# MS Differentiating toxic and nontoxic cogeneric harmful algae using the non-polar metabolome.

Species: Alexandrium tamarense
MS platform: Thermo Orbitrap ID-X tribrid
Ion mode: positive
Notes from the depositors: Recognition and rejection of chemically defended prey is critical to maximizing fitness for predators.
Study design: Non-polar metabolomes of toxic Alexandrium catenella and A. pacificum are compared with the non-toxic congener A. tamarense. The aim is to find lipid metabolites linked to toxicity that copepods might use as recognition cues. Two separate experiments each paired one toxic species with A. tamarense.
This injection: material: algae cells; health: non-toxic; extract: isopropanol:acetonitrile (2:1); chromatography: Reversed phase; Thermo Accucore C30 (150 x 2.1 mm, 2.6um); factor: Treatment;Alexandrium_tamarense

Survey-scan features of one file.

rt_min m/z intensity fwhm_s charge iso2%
2.20 1217.389 1.1e6 3 1 54
2.20 836.552 1.1e6 7 - -
2.20 967.503 1.1e6 4 1 -
2.20 968.555 7.7e5 7 1 22
2.20 530.405 6.9e5 4 - -
2.20 985.513 6.9e5 7 1 20
2.20 623.178 6.6e5 3 1 -
2.20 353.389 6.2e5 3 - -
2.20 844.557 5.8e5 4 1 -
2.20 880.593 4.8e5 3 - -
2.20 740.495 4.8e5 4 1 -
2.20 782.519 4.5e5 4 2 -
2.20 601.425 3.6e5 4 - -
2.20 404.389 3.6e5 3 - -
2.20 674.463 3.4e5 3 - -
2.21 614.484 2.3e6 3 1 -
2.21 862.568 1.7e6 8 1 -
2.21 640.204 1.2e6 3 1 -
2.21 936.583 1.1e6 7 1 21
2.21 788.531 1.1e6 3 1 -
2.21 834.573 8.8e5 4 1 -
2.21 523.374 7.4e5 3 - -
2.21 935.607 6.4e5 6 - -
2.21 792.526 6.2e5 4 1 79
2.21 742.510 6.0e5 3 - -
2.21 846.652 4.9e5 3 - -
2.21 889.612 4.6e5 2 - -
2.21 311.258 3.8e5 3 - -
2.21 778.510 3.7e5 9 - -
2.21 876.547 3.6e5 14 1 -
2.21 762.515 3.4e5 5 - -
2.21 856.534 3.2e5 4 - -
2.22 820.557 2.4e6 7 1 13
2.22 369.384 1.5e6 3 1 -
2.22 921.592 1.0e6 7 1 -
2.22 832.557 9.1e5 11 1 -
2.22 804.562 8.9e5 3 - -
2.22 860.552 5.5e5 10 1 -
2.22 348.203 4.6e5 2 - -
2.22 760.505 3.2e5 3 2 -
2.23 570.458 2.3e6 3 1 -
2.23 880.578 1.0e6 8 1 -
2.23 969.518 9.7e5 8 1 24
2.23 950.599 7.1e5 12 - -
2.23 934.604 6.7e5 6 - -
2.23 800.604 6.1e5 4 - -
2.23 912.568 4.7e5 6 1 -
2.23 822.467 3.7e5 3 - -
2.24 666.458 3.0e6 3 1 9
2.24 430.389 2.7e6 3 1 -
2.24 526.431 2.6e6 3 1 -
2.24 788.567 1.8e6 3 1 -
2.24 896.625 9.9e5 3 1 -
2.24 928.563 9.6e5 7 1 -
2.24 914.599 9.0e5 9 1 -
2.24 837.555 6.1e5 7 - -
2.24 876.583 6.1e5 12 1 -
2.24 850.568 4.9e5 11 1 -
2.24 848.587 4.8e5 3 - -
2.24 847.487 4.3e5 3 1 -
2.24 866.599 4.3e5 10 1 -
2.24 910.589 3.9e5 13 - -
2.24 694.521 3.5e5 3 2 -
2.24 531.387 3.3e5 3 - -
2.25 772.521 2.1e6 3 1 -
2.25 800.493 1.4e6 2 - -
2.25 736.500 1.1e6 3 1 26
2.25 900.561 8.6e5 13 - -
2.25 615.405 6.9e5 7 - -
2.25 794.503 5.7e5 3 1 -
2.25 487.361 5.3e5 3 - -
2.25 400.379 4.6e5 3 - -
2.25 894.594 4.5e5 9 - -
2.25 864.514 3.6e5 4 - -
2.26 482.405 2.8e6 3 1 -
2.26 803.434 2.7e6 3 1 30
2.26 694.489 2.6e6 3 1 -
2.26 868.557 2.5e6 3 1 -
2.26 882.573 1.4e6 3 1 -
2.26 821.445 1.3e6 3 1 -
2.26 554.176 1.3e6 3 1 -
2.26 736.479 7.6e5 4 1 -
2.26 765.458 7.3e5 4 1 -
2.26 443.334 6.0e5 3 - -
2.26 371.101 5.3e5 3 - -
2.26 582.207 4.6e5 3 - -
2.26 904.693 4.4e5 3 1 -
2.26 892.579 4.3e5 12 1 -
2.26 849.591 4.2e5 3 - -
2.26 764.531 4.1e5 7 1 -
2.26 750.515 3.5e5 4 - -
2.26 607.183 3.2e5 3 - -
2.27 798.479 2.9e6 3 1 -
2.27 802.547 2.6e6 3 1 -
2.27 438.379 2.6e6 3 1 -
2.27 892.555 1.5e6 4 1 31
2.27 770.542 8.5e5 3 1 -
2.27 718.489 7.4e5 3 1 -
2.27 797.568 6.7e5 3 1 -
2.27 816.562 6.4e5 7 1 -
